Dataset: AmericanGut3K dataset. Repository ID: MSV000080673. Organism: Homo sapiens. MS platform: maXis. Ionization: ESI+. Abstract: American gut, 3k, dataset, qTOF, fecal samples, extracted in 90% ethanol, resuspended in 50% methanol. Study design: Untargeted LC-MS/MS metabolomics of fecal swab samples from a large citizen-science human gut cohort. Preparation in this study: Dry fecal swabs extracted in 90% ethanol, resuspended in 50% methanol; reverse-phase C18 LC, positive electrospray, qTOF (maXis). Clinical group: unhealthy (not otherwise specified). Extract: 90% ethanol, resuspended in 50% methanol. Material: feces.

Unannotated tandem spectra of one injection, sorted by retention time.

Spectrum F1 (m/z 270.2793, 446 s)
268.171[6%] / 270.281[100%]

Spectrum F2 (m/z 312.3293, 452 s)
111.115[6%] / 171.122[6%] / 200.199[5%] / 204.894[7%] / 267.159[7%] / 270.275[4%] / 310.131[6%] / 312.326[100%]

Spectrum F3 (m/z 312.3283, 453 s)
97.065[4%] / 110.972[3%] / 111.117[3%] / 118.980[2%] / 181.085[3%] / 215.072[3%] / 219.201[3%] / 270.270[3%] / 277.142[3%] / 302.114[3%] / 310.323[6%] / 312.326[100%]

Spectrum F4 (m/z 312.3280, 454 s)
97.047[6%] / 137.057[4%] / 153.049[4%] / 160.125[4%] / 206.197[6%] / 261.224[4%] / 268.299[6%] / 270.270[5%] / 270.317[4%] / 289.884[5%] / 310.316[5%] / 312.326[100%]

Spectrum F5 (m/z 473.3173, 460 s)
98.987[4%] / 135.118[4%] / 176.149[5%] / 191.990[5%] / 228.202[5%] / 249.068[32%] / 250.074[6%] / 305.130[29%] / 306.137[19%] / 308.143[5%] / 311.296[7%] / 354.816[5%] / 361.133[5%] / 361.190[100%] / 362.193[19%] / 416.279[9%] / 417.260[26%] / 418.199[6%] / 418.257[7%] / 424.227[5%] / 470.420[4%] / 471.295[7%] / 471.333[38%] / 473.319[84%]

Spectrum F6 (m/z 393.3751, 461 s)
87.047[5%] / 109.100[100%] / 111.108[7%] / 149.020[24%] / 150.025[10%] / 151.096[9%] / 155.105[9%] / 167.034[11%] / 169.040[8%] / 200.177[5%] / 227.160[10%] / 267.272[9%] / 291.093[9%] / 299.277[10%] / 366.069[12%] / 391.282[8%]

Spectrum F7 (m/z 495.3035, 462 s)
80.972[12%] / 81.068[24%] / 98.985[31%] / 99.119[16%] / 115.077[22%] / 155.013[21%] / 179.186[17%] / 209.127[19%] / 212.233[16%] / 255.226[14%] / 267.171[31%] / 311.173[13%] / 319.026[22%] / 363.181[14%] / 414.318[13%] / 418.413[16%] / 427.752[18%] / 433.324[18%] / 435.347[16%] / 457.327[14%] / 461.236[17%] / 465.269[23%] / 478.386[12%] / 479.347[18%] / 492.559[12%] / 495.302[100%]

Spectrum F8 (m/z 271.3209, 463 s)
85.101[26%] / 184.172[11%] / 268.231[15%] / 271.321[100%]

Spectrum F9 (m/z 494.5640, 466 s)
87.041[5%] / 97.098[7%] / 98.979[12%] / 117.092[10%] / 129.065[5%] / 133.085[5%] / 190.163[7%] / 270.320[7%] / 283.266[4%] / 299.349[4%] / 353.263[7%] / 381.309[5%] / 435.358[4%] / 453.216[11%] / 491.263[4%] / 494.564[100%]

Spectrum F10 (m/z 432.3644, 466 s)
98.961[4%] / 98.984[100%] / 109.099[8%] / 116.997[11%] / 135.120[7%] / 164.982[5%] / 189.091[4%] / 191.106[8%] / 192.113[5%] / 197.010[17%] / 197.109[6%] / 198.990[4%] / 213.003[7%] / 224.969[5%] / 249.082[5%] / 280.093[4%] / 311.293[5%] / 342.821[4%] / 361.032[5%] / 413.072[4%] / 432.364[7%]

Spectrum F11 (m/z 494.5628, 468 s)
87.045[4%] / 89.060[3%] / 100.989[3%] / 133.085[5%] / 175.128[5%] / 267.179[8%] / 311.297[2%] / 312.293[4%] / 313.305[3%] / 323.181[7%] / 335.219[4%] / 337.233[4%] / 375.358[3%] / 435.348[4%] / 440.853[4%] / 491.399[4%] / 491.454[3%] / 492.557[5%] / 494.569[100%]

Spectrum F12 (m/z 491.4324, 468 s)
89.052[45%] / 90.064[40%] / 98.985[80%] / 111.118[42%] / 133.085[100%] / 169.199[40%] / 177.112[42%] / 187.990[82%] / 229.043[38%] / 231.138[42%] / 265.066[42%] / 267.194[50%] / 283.182[47%] / 311.297[53%] / 312.299[68%] / 377.185[32%] / 390.892[37%] / 394.391[33%] / 401.785[30%] / 405.346[28%] / 425.252[38%] / 433.209[53%] / 473.421[40%] / 488.319[38%] / 488.429[70%] / 489.260[40%] / 489.300[30%] / 491.428[62%]
